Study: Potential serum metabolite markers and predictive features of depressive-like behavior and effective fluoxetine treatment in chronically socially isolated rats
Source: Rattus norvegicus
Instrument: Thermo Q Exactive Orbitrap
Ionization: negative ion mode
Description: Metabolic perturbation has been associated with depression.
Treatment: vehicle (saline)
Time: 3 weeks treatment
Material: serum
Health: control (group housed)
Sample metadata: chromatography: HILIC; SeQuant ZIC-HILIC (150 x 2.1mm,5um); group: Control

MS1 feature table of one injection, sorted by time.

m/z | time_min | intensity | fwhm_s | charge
240.0338 | 3.10 | 8.4e4 | 13 | -
228.9847 | 3.10 | 7.9e4 | 13 | -
331.0129 | 3.10 | 6.5e4 | 19 | -
246.0985 | 3.10 | 4.8e4 | 13 | -
213.0137 | 3.10 | 4.7e4 | 16 | -
111.0102 | 3.10 | 4.6e4 | 16 | -
185.9946 | 3.10 | 3.4e4 | 22 | -
101.9348 | 3.10 | 3.3e4 | 62 | -
240.0497 | 3.10 | 1.7e4 | 19 | -
414.0961 | 3.15 | 5.4e5 | 16 | 1
103.0048 | 3.15 | 2.8e5 | 10 | -
275.0230 | 3.15 | 2.0e5 | 16 | -
155.0129 | 3.15 | 9.5e4 | 10 | -
230.0131 | 3.15 | 9.4e4 | 16 | -
110.9594 | 3.15 | 9.1e4 | 13 | -
248.0778 | 3.15 | 8.9e4 | 16 | -
335.1712 | 3.15 | 6.0e4 | 13 | -
428.0656 | 3.15 | 4.7e4 | 13 | -
228.0341 | 3.15 | 4.1e4 | 19 | -
239.0774 | 3.15 | 3.8e4 | 19 | -
247.0630 | 3.15 | 3.6e4 | 19 | -
257.0126 | 3.15 | 2.4e4 | 13 | -
491.0325 | 3.21 | 1.8e5 | 16 | -
513.0139 | 3.21 | 1.3e5 | 13 | -
266.9943 | 3.21 | 1.1e5 | 16 | -
133.9930 | 3.21 | 1.1e5 | 16 | -
324.9691 | 3.21 | 8.1e4 | 16 | -
825.4106 | 3.21 | 3.5e4 | 13 | -
218.0564 | 3.21 | 3.2e4 | 16 | -
61.2542 | 3.21 | 2.4e4 | 19 | -
242.0498 | 3.21 | 2.4e4 | 13 | -
89.0435 | 3.21 | 1.7e4 | 19 | -
206.0464 | 3.26 | 5.6e5 | 13 | -
489.0166 | 3.26 | 1.2e5 | 13 | -
197.8086 | 3.26 | 1.2e5 | 19 | -
287.0231 | 3.26 | 1.1e5 | 26 | -
224.8039 | 3.26 | 1.0e5 | 10 | -
195.8115 | 3.26 | 1.0e5 | 22 | -
226.8017 | 3.26 | 7.8e4 | 10 | -
121.0672 | 3.26 | 6.7e4 | 32 | -
510.9985 | 3.26 | 5.5e4 | 13 | -
162.8402 | 3.26 | 5.3e4 | 16 | -
508.0583 | 3.26 | 5.2e4 | 13 | -
136.9926 | 3.26 | 5.1e4 | 16 | -
199.8057 | 3.26 | 4.9e4 | 32 | -
160.8431 | 3.26 | 4.8e4 | 19 | -
322.9536 | 3.26 | 2.6e4 | 13 | -
596.3877 | 3.26 | 2.1e4 | 13 | -
466.1931 | 3.26 | 1.2e4 | 13 | -
316.7389 | 3.31 | 3.3e5 | 13 | -
112.9730 | 3.31 | 8.4e4 | 13 | -
247.8100 | 3.31 | 8.0e4 | 13 | -
281.0891 | 3.31 | 7.7e4 | 13 | -
126.9102 | 3.37 | 2.9e5 | 16 | -
89.0226 | 3.47 | 5.7e5 | 42 | -
149.0465 | 3.47 | 4.9e5 | 13 | -
72.9932 | 3.47 | 4.8e5 | 13 | -
164.0519 | 3.47 | 4.7e5 | 10 | 1
257.0779 | 3.47 | 4.4e5 | 10 | -
343.1396 | 3.47 | 4.0e5 | 10 | -
89.0212 | 3.47 | 3.5e5 | 16 | -
134.0503 | 3.47 | 3.5e5 | 13 | -
117.0571 | 3.47 | 3.0e5 | 16 | -
203.0569 | 3.47 | 3.0e5 | 16 | -
108.0229 | 3.47 | 3.0e5 | 19 | -
247.0087 | 3.47 | 2.2e5 | 13 | -
347.1707 | 3.47 | 2.0e5 | 19 | -
164.0363 | 3.47 | 1.9e5 | 13 | -
154.0157 | 3.47 | 1.8e5 | 19 | -
89.0472 | 3.47 | 1.6e5 | 29 | -
177.0777 | 3.47 | 1.5e5 | 19 | -
128.0415 | 3.47 | 1.4e5 | 13 | -
373.1507 | 3.47 | 1.1e5 | 13 | -
401.1815 | 3.47 | 1.0e5 | 26 | -
89.0481 | 3.47 | 9.7e4 | 32 | -
187.0981 | 3.47 | 9.7e4 | 22 | -
140.9874 | 3.47 | 9.6e4 | 26 | -
140.0364 | 3.47 | 7.3e4 | 26 | -
163.0621 | 3.47 | 5.8e4 | 26 | -
62.9853 | 3.47 | 5.3e4 | 19 | -
79.9566 | 3.53 | 6.0e5 | 16 | -
75.0089 | 3.53 | 5.9e5 | 16 | -
345.1552 | 3.53 | 5.8e5 | 13 | 1
145.0517 | 3.53 | 5.6e5 | 13 | -
216.9989 | 3.53 | 5.4e5 | 16 | -
71.0139 | 3.53 | 4.4e5 | 13 | -
510.2526 | 3.53 | 4.3e5 | 16 | -
323.0592 | 3.53 | 4.1e5 | 13 | -
116.9299 | 3.53 | 4.1e5 | 13 | -
579.3901 | 3.53 | 4.0e5 | 16 | -
133.0154 | 3.53 | 3.8e5 | 16 | -
199.0734 | 3.53 | 3.7e5 | 9 | -
87.0066 | 3.53 | 3.6e5 | 10 | -
131.0361 | 3.53 | 3.4e5 | 13 | -
171.9836 | 3.53 | 3.3e5 | 16 | -
297.0047 | 3.53 | 3.3e5 | 16 | -
403.1971 | 3.53 | 3.2e5 | 19 | -
496.2737 | 3.53 | 3.2e5 | 16 | -
100.9346 | 3.53 | 3.1e5 | 19 | -
284.9685 | 3.53 | 3.0e5 | 13 | -
341.1239 | 3.53 | 2.7e5 | 9 | -
147.0310 | 3.53 | 2.6e5 | 16 | -
593.3695 | 3.53 | 2.5e5 | 9 | -
265.1475 | 3.53 | 2.5e5 | 16 | -
165.0236 | 3.53 | 2.5e5 | 16 | -
201.0233 | 3.53 | 2.3e5 | 19 | -
325.1841 | 3.53 | 2.2e5 | 16 | -
83.0255 | 3.53 | 2.2e5 | 19 | -
160.0624 | 3.53 | 2.1e5 | 13 | -
101.0254 | 3.53 | 1.9e5 | 13 | -
173.0463 | 3.53 | 1.8e5 | 16 | -
174.0780 | 3.53 | 1.8e5 | 10 | -
551.3584 | 3.53 | 1.8e5 | 16 | -
258.0614 | 3.53 | 1.8e5 | 22 | -
173.0828 | 3.53 | 1.8e5 | 16 | -
135.0464 | 3.53 | 1.7e5 | 16 | -
92.0265 | 3.53 | 1.6e5 | 19 | -
96.0099 | 3.53 | 1.6e5 | 19 | -
120.9025 | 3.53 | 1.6e5 | 22 | -
159.0674 | 3.53 | 1.6e5 | 13 | -
178.0517 | 3.53 | 1.6e5 | 16 | -
688.9365 | 3.53 | 1.5e5 | 13 | -
311.1681 | 3.53 | 1.5e5 | 13 | -
131.0726 | 3.53 | 1.4e5 | 22 | -
205.0724 | 3.53 | 1.4e5 | 19 | -
105.0205 | 3.53 | 1.4e5 | 19 | -
144.9245 | 3.53 | 1.4e5 | 52 | -
79.9551 | 3.53 | 1.4e5 | 13 | -
446.1226 | 3.53 | 1.3e5 | 22 | -
198.0235 | 3.53 | 1.2e5 | 19 | -
425.1820 | 3.53 | 1.1e5 | 22 | -
309.1738 | 3.53 | 1.1e5 | 26 | -
109.0307 | 3.53 | 1.1e5 | 13 | -
345.0212 | 3.53 | 1.1e5 | 19 | -
79.9577 | 3.53 | 1.1e5 | 16 | -
155.8753 | 3.53 | 1.1e5 | 42 | -
61.7491 | 3.53 | 1.1e5 | 10 | -
175.0622 | 3.53 | 1.0e5 | 16 | -
203.0025 | 3.53 | 9.9e4 | 29 | -
885.5518 | 3.53 | 9.8e4 | 22 | -
151.0411 | 3.53 | 9.7e4 | 26 | -
183.0056 | 3.53 | 9.5e4 | 26 | -
130.9312 | 3.53 | 9.4e4 | 22 | -
135.0298 | 3.53 | 8.6e4 | 29 | -
162.9834 | 3.53 | 7.6e4 | 36 | -
165.0203 | 3.53 | 6.9e4 | 16 | -
92.9755 | 3.53 | 6.2e4 | 26 | -
99.0461 | 3.53 | 6.1e4 | 26 | -
82.9464 | 3.53 | 5.7e4 | 19 | -
122.0260 | 3.53 | 5.6e4 | 26 | -
122.9771 | 3.58 | 6.0e5 | 22 | -
93.0347 | 3.58 | 5.7e5 | 13 | -
91.0043 | 3.58 | 4.8e5 | 55 | -
99.0097 | 3.58 | 3.3e5 | 13 | -
195.0669 | 3.58 | 3.1e5 | 13 | -
267.0720 | 3.58 | 2.7e5 | 13 | -
162.0570 | 3.58 | 1.9e5 | 16 | -
89.0028 | 3.58 | 1.7e5 | 35 | -
231.9319 | 3.58 | 1.3e5 | 36 | -
246.0078 | 3.58 | 1.1e5 | 26 | -
179.0358 | 3.58 | 1.0e5 | 29 | -
857.5191 | 3.58 | 8.9e4 | 29 | -
84.9911 | 3.58 | 8.8e4 | 45 | -
130.0522 | 3.58 | 6.6e4 | 45 | -
89.0361 | 3.58 | 6.3e4 | 22 | -
89.0338 | 3.58 | 6.3e4 | 22 | -
407.0287 | 3.63 | 6.1e5 | 10 | -
210.0086 | 3.63 | 4.9e5 | 19 | -
218.9967 | 3.63 | 3.6e5 | 16 | -
232.0203 | 3.63 | 1.7e5 | 10 | -
287.0578 | 3.69 | 4.9e5 | 13 | -
134.8960 | 3.69 | 3.3e5 | 29 | -
243.9679 | 3.69 | 9.9e4 | 13 | -
136.8929 | 3.69 | 8.3e4 | 10 | -
289.0022 | 3.74 | 5.7e5 | 23 | 1
692.2421 | 3.74 | 3.1e5 | 13 | -
160.9924 | 3.74 | 1.5e5 | 16 | -
160.8980 | 3.74 | 8.7e4 | 13 | -
150.0332 | 3.74 | 8.1e4 | 16 | -
182.0315 | 3.74 | 7.5e4 | 33 | -
317.0684 | 3.74 | 7.0e4 | 13 | -
270.9916 | 3.74 | 6.1e4 | 10 | -
135.0312 | 3.74 | 4.2e4 | 13 | -
252.0361 | 3.74 | 3.5e4 | 16 | -
138.0320 | 3.74 | 3.5e4 | 13 | -
122.0009 | 3.74 | 3.5e4 | 16 | -
239.0775 | 3.80 | 2.0e5 | 16 | -
187.0200 | 3.80 | 2.0e5 | 13 | -
116.0366 | 3.80 | 1.9e5 | 13 | -
75.0089 | 3.80 | 1.7e5 | 33 | -
181.0185 | 3.80 | 1.6e5 | 16 | -
197.8085 | 3.80 | 1.2e5 | 13 | -
74.0248 | 3.80 | 1.0e5 | 16 | -
301.9587 | 3.80 | 7.8e4 | 16 | -
199.8056 | 3.80 | 7.2e4 | 13 | -
190.0187 | 3.80 | 7.0e4 | 16 | -
249.0074 | 3.80 | 5.7e4 | 16 | -
231.0240 | 3.80 | 3.7e4 | 16 | -
289.1405 | 3.80 | 2.6e4 | 13 | -
163.0081 | 3.80 | 1.4e4 | 13 | -
